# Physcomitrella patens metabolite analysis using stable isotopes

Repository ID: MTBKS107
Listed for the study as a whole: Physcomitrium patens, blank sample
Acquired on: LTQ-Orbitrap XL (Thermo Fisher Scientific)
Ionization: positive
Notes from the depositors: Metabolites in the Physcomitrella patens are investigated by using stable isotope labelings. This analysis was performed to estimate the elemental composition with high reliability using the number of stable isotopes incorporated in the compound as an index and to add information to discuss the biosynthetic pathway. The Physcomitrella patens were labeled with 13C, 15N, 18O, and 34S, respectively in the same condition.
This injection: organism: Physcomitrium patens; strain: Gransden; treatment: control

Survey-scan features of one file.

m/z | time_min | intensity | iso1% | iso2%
620.328 | 21.93 | 1.3e5 | - | -
378.649 | 21.96 | 5.8e5 | 37 | -
609.256 | 21.96 | 3.4e5 | 34 | -
436.154 | 21.96 | 1.7e5 | 20 | -
344.254 | 21.96 | 1.5e5 | - | -
590.303 | 21.96 | 1.3e5 | - | -
667.261 | 21.99 | 6.2e5 | 32 | -
161.117 | 21.99 | 5.5e5 | 10 | -
646.203 | 21.99 | 4.9e5 | 30 | -
549.202 | 21.99 | 4.4e5 | - | -
772.286 | 21.99 | 2.4e5 | - | -
345.154 | 21.99 | 2.0e5 | 21 | -
666.370 | 21.99 | 1.8e5 | 29 | -
467.285 | 21.99 | 1.8e5 | 25 | -
457.207 | 21.99 | 1.5e5 | 21 | -
318.155 | 21.99 | 1.4e5 | - | -
348.639 | 21.99 | 1.3e5 | 34 | -
471.186 | 21.99 | 1.3e5 | 18 | -
404.218 | 22.02 | 6.4e5 | 22 | -
653.282 | 22.02 | 3.5e5 | 40 | 8
959.377 | 22.02 | 2.6e5 | 57 | -
313.155 | 22.02 | 2.1e5 | - | -
621.270 | 22.02 | 1.6e5 | - | -
694.291 | 22.02 | 1.5e5 | - | -
370.059 | 22.02 | 1.3e5 | - | -
649.251 | 22.05 | 8.2e5 | 35 | -
210.149 | 22.05 | 1.5e5 | - | -
1029.420 | 22.08 | 3.8e5 | 48 | 15
454.228 | 22.08 | 3.8e5 | 20 | -
143.107 | 22.08 | 3.2e5 | 7 | -
355.139 | 22.08 | 2.7e5 | 21 | -
463.090 | 22.08 | 2.6e5 | 15 | -
657.224 | 22.08 | 1.4e5 | 28 | -
1015.440 | 22.11 | 5.8e5 | 45 | 15
460.172 | 22.11 | 5.0e5 | 23 | -
311.131 | 22.11 | 2.7e5 | 28 | -
576.731 | 22.11 | 2.2e5 | 50 | -
543.280 | 22.11 | 1.3e5 | - | -
985.430 | 22.14 | 1.5e5 | 47 | -
129.127 | 22.17 | 3.7e5 | - | -
